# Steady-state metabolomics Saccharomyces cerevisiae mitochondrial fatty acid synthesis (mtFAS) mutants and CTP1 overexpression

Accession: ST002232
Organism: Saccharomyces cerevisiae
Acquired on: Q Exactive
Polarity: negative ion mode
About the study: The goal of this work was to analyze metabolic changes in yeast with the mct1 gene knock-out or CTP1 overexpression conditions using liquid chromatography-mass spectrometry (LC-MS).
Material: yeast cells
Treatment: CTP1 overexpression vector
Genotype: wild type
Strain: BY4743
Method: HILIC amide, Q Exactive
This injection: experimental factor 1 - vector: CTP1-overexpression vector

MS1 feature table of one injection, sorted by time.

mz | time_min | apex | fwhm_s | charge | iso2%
115.031 | 4.84 | 5.4e6 | 4 | - | -
82.041 | 4.84 | 4.5e6 | 3 | - | -
107.038 | 4.84 | 4.4e6 | 1 | - | -
108.021 | 4.84 | 4.1e6 | 2 | - | -
197.083 | 4.84 | 3.4e6 | 4 | - | -
192.034 | 4.84 | 1.5e7 | 1 | - | -
268.059 | 4.86 | 4.1e6 | 4 | - | -
114.056 | 4.87 | 6.2e6 | 2 | - | -
170.024 | 4.87 | 5.0e6 | 1 | - | -
172.063 | 4.87 | 1.8e7 | 4 | - | -
147.068 | 4.87 | 1.5e7 | 4 | 1 | -
148.052 | 4.87 | 1.5e7 | 4 | 1 | -
144.057 | 4.87 | 1.5e7 | 4 | - | -
163.063 | 4.87 | 1.5e7 | 4 | 1 | -
198.079 | 4.87 | 1.4e7 | 4 | 1 | -
213.090 | 4.87 | 1.2e7 | 4 | 1 | -
183.068 | 4.87 | 1.0e7 | 4 | - | -
175.063 | 4.87 | 9.7e6 | 4 | 1 | -
184.063 | 4.87 | 9.4e6 | 4 | 1 | 15
146.036 | 4.87 | 8.7e6 | 3 | - | -
169.052 | 4.87 | 8.0e6 | 4 | - | -
173.047 | 4.87 | 7.4e6 | 4 | - | -
155.037 | 4.87 | 7.3e6 | 4 | - | -
237.089 | 4.87 | 7.1e6 | 4 | - | -
212.094 | 4.87 | 6.9e6 | 4 | - | -
185.083 | 4.87 | 6.9e6 | 4 | - | -
160.052 | 4.87 | 6.7e6 | 4 | - | -
150.068 | 4.87 | 6.7e6 | 4 | 1 | -
211.074 | 4.87 | 6.6e6 | 7 | - | -
120.021 | 4.87 | 6.3e6 | 3 | - | -
143.037 | 4.87 | 6.2e6 | 3 | - | -
161.047 | 4.87 | 6.2e6 | 4 | - | -
162.068 | 4.87 | 6.1e6 | 4 | - | -
177.078 | 4.87 | 6.0e6 | 4 | - | -
182.047 | 4.87 | 5.5e6 | 3 | - | -
121.041 | 4.87 | 5.4e6 | 4 | - | -
223.074 | 4.87 | 4.3e6 | 4 | - | -
224.094 | 4.87 | 4.2e6 | 4 | - | -
170.047 | 4.87 | 4.2e6 | 3 | - | -
106.037 | 4.87 | 4.2e6 | 1 | - | -
82.030 | 4.87 | 4.2e6 | 2 | - | -
158.073 | 4.87 | 4.2e6 | 4 | - | -
117.021 | 4.87 | 4.1e6 | 3 | - | -
188.058 | 4.87 | 3.8e6 | 8 | - | -
181.052 | 4.87 | 3.6e6 | 4 | - | -
264.100 | 4.87 | 3.3e6 | 14 | - | -
172.052 | 4.87 | 3.0e6 | 4 | - | -
185.047 | 4.87 | 3.0e6 | 4 | - | -
191.094 | 4.87 | 3.0e6 | 4 | - | -
199.074 | 4.87 | 2.9e6 | 4 | - | -
81.046 | 4.87 | 2.9e6 | 1 | - | -
90.010 | 4.88 | 2.0e7 | 2 | - | -
91.030 | 4.88 | 1.8e7 | 4 | - | -
92.026 | 4.88 | 1.8e7 | 2 | - | -
134.036 | 4.88 | 1.6e7 | 3 | - | -
116.026 | 4.88 | 1.5e7 | 4 | 1 | -
122.036 | 4.88 | 1.4e7 | 4 | 1 | -
136.052 | 4.88 | 1.2e7 | 4 | 1 | -
89.015 | 4.88 | 1.1e7 | 2 | - | -
173.083 | 4.88 | 9.3e6 | 4 | 1 | -
146.073 | 4.88 | 8.3e6 | 4 | 1 | 15
142.041 | 4.88 | 7.0e6 | 4 | - | -
96.057 | 4.88 | 6.9e6 | 2 | - | -
149.047 | 4.88 | 6.6e6 | 4 | - | -
95.025 | 4.88 | 6.4e6 | 2 | - | -
110.036 | 4.88 | 5.5e6 | 3 | - | -
158.047 | 4.88 | 5.5e6 | 4 | - | -
159.031 | 4.88 | 5.2e6 | 4 | - | -
147.032 | 4.88 | 4.9e6 | 3 | - | -
106.045 | 4.88 | 4.8e6 | 2 | - | -
188.094 | 4.88 | 4.0e6 | 4 | - | -
200.058 | 4.88 | 3.9e6 | 4 | - | -
119.062 | 4.88 | 3.6e6 | 4 | - | -
158.036 | 4.88 | 3.2e6 | 4 | - | -
104.026 | 4.88 | 3.2e6 | 2 | - | -
138.068 | 4.88 | 3.1e6 | 4 | - | -
108.057 | 4.88 | 3.0e6 | 5 | - | -
141.021 | 4.88 | 3.0e6 | 3 | - | -
150.031 | 4.88 | 3.0e6 | 3 | - | -
170.024 | 4.89 | 1.6e7 | 1 | - | -
114.056 | 4.89 | 1.4e7 | 1 | - | -
135.895 | 4.89 | 9.9e6 | 2 | 1 | 34
134.042 | 4.89 | 7.6e6 | 2 | - | -
124.992 | 4.89 | 6.8e6 | 1 | - | -
132.901 | 4.89 | 6.0e6 | 2 | - | -
132.868 | 4.89 | 5.6e6 | 2 | - | -
135.971 | 4.89 | 5.5e6 | 2 | - | -
190.037 | 4.89 | 4.7e6 | 1 | - | -
277.119 | 4.89 | 4.5e6 | 2 | - | -
172.021 | 4.89 | 4.5e6 | 1 | - | -
134.042 | 4.89 | 3.1e6 | 4 | - | -
137.987 | 4.89 | 3.0e6 | 6 | - | -
169.834 | 4.89 | 2.9e6 | 2 | - | -
134.036 | 4.89 | 1.5e7 | 2 | - | -
530.283 | 4.90 | 2.0e7 | 18 | - | -
82.041 | 4.92 | 5.3e6 | 3 | - | -
82.030 | 4.92 | 3.5e6 | 1 | - | -
531.287 | 4.92 | 5.5e6 | 8 | - | -
134.036 | 4.94 | 1.6e7 | 2 | - | -
82.030 | 4.94 | 4.6e6 | 1 | - | -
131.041 | 4.94 | 3.5e6 | 1 | - | -
107.038 | 4.94 | 3.4e6 | 3 | - | -
141.021 | 4.94 | 2.9e6 | 1 | - | -
136.892 | 4.95 | 1.5e7 | 1 | - | -
170.024 | 4.95 | 1.4e7 | 2 | - | -
192.034 | 4.95 | 1.2e7 | 1 | - | -
114.056 | 4.95 | 7.0e6 | 1 | - | -
135.895 | 4.95 | 6.3e6 | 1 | - | -
172.021 | 4.95 | 3.8e6 | 2 | - | -
90.010 | 4.97 | 1.7e7 | 1 | - | -
108.021 | 4.97 | 4.6e6 | 2 | - | -
133.041 | 4.97 | 4.6e6 | 2 | - | -
106.045 | 4.97 | 4.4e6 | 3 | - | -
117.021 | 4.97 | 4.3e6 | 1 | - | -
82.030 | 4.97 | 4.2e6 | 3 | - | -
85.004 | 4.99 | 4.8e6 | 31 | - | -
90.010 | 5.01 | 1.5e7 | 3 | - | -
133.041 | 5.01 | 3.6e6 | 2 | - | -
136.892 | 5.01 | 8.4e6 | 1 | - | -
155.037 | 5.01 | 6.6e6 | 2 | - | -
182.047 | 5.01 | 5.3e6 | 2 | - | -
159.031 | 5.01 | 5.0e6 | 2 | - | -
170.047 | 5.01 | 4.2e6 | 2 | - | -
117.021 | 5.02 | 3.5e6 | 2 | - | -
134.043 | 5.04 | 9.5e6 | 3 | - | -
106.045 | 5.04 | 4.4e6 | 1 | - | -
553.334 | 5.05 | 6.2e6 | 16 | 1 | -
134.038 | 5.05 | 5.0e6 | 2 | - | -
136.892 | 5.06 | 7.6e6 | 1 | - | -
134.043 | 5.06 | 1.1e7 | 2 | - | -
90.010 | 5.09 | 2.0e7 | 1 | - | -
134.036 | 5.09 | 1.6e7 | 2 | - | -
146.036 | 5.09 | 1.3e7 | 2 | - | -
155.037 | 5.09 | 7.0e6 | 2 | - | -
120.021 | 5.09 | 6.4e6 | 2 | - | -
143.037 | 5.09 | 6.4e6 | 1 | - | -
159.031 | 5.09 | 6.2e6 | 1 | - | -
170.047 | 5.09 | 4.5e6 | 2 | - | -
107.038 | 5.09 | 4.3e6 | 2 | - | -
146.056 | 5.09 | 4.0e6 | 1 | - | -
121.028 | 5.09 | 3.5e6 | 2 | - | -
136.052 | 5.09 | 7.1e6 | 2 | - | -
182.047 | 5.09 | 6.0e6 | 2 | - | -
82.030 | 5.09 | 4.6e6 | 2 | - | -
82.041 | 5.09 | 4.4e6 | 2 | - | -
188.058 | 5.09 | 3.6e6 | 1 | - | -
104.026 | 5.09 | 3.3e6 | 2 | - | -
132.021 | 5.09 | 2.9e6 | 2 | - | -
81.046 | 5.09 | 2.9e6 | 1 | - | -
130.046 | 5.10 | 2.9e6 | 2 | - | -
134.043 | 5.11 | 1.0e7 | 3 | - | -
134.042 | 5.13 | 8.2e6 | 2 | - | -
134.043 | 5.13 | 1.1e7 | 2 | - | -
82.030 | 5.13 | 3.2e6 | 2 | - | -
136.892 | 5.14 | 1.2e7 | 2 | - | -
243.135 | 5.14 | 9.6e6 | 2 | 1 | -
165.019 | 5.14 | 4.6e6 | 1 | - | -
135.895 | 5.14 | 3.6e6 | 2 | - | -
233.973 | 5.14 | 3.0e6 | 2 | - | -
90.010 | 5.16 | 2.0e7 | 1 | - | -
116.026 | 5.16 | 1.3e7 | 3 | 1 | -
89.015 | 5.16 | 9.7e6 | 1 | - | -
147.031 | 5.16 | 6.7e6 | 2 | - | -
120.021 | 5.16 | 6.2e6 | 2 | - | -
82.030 | 5.16 | 4.8e6 | 4 | - | -
99.020 | 5.16 | 3.2e6 | 2 | - | -
538.315 | 5.17 | 7.0e6 | 13 | - | -
627.364 | 5.18 | 1.3e7 | 8 | 1 | 9
165.019 | 5.19 | 6.2e6 | 1 | - | -
108.021 | 5.19 | 4.1e6 | 1 | - | -
136.053 | 5.19 | 4.4e6 | 1 | - | -
82.041 | 5.19 | 3.6e6 | 3 | - | -
552.331 | 5.21 | 2.0e7 | 16 | - | -
135.045 | 5.21 | 1.7e7 | 17 | - | -
190.055 | 5.21 | 3.0e6 | 14 | - | -
122.036 | 5.22 | 1.1e7 | 1 | - | -
107.025 | 5.22 | 8.9e6 | 1 | - | -
106.045 | 5.22 | 4.8e6 | 1 | - | -
82.041 | 5.22 | 3.8e6 | 1 | - | -
82.030 | 5.22 | 3.5e6 | 1 | - | -
187.074 | 5.22 | 3.1e6 | 8 | - | -
136.892 | 5.23 | 1.1e7 | 2 | - | -
165.019 | 5.23 | 5.7e6 | 1 | - | -
135.895 | 5.23 | 4.1e6 | 2 | - | -
121.030 | 5.23 | 3.0e6 | 2 | - | -
82.030 | 5.24 | 4.3e6 | 2 | - | -
135.035 | 5.25 | 7.7e6 | 3 | - | -
165.020 | 5.26 | 5.8e6 | 1 | - | -
82.041 | 5.26 | 4.3e6 | 2 | - | -
202.074 | 5.26 | 4.3e6 | 8 | - | -
133.041 | 5.26 | 3.5e6 | 2 | - | -
223.074 | 5.26 | 4.3e6 | 8 | - | -
136.892 | 5.27 | 1.2e7 | 2 | - | -
252.100 | 5.27 | 6.4e6 | 6 | - | -
107.038 | 5.27 | 4.6e6 | 2 | - | -
135.035 | 5.29 | 1.2e7 | 2 | - | -
243.062 | 5.29 | 8.1e6 | 2 | 1 | -
279.039 | 5.29 | 6.5e6 | 3 | - | -
234.957 | 5.29 | 3.7e6 | 1 | - | -
233.972 | 5.29 | 3.4e6 | 3 | - | -
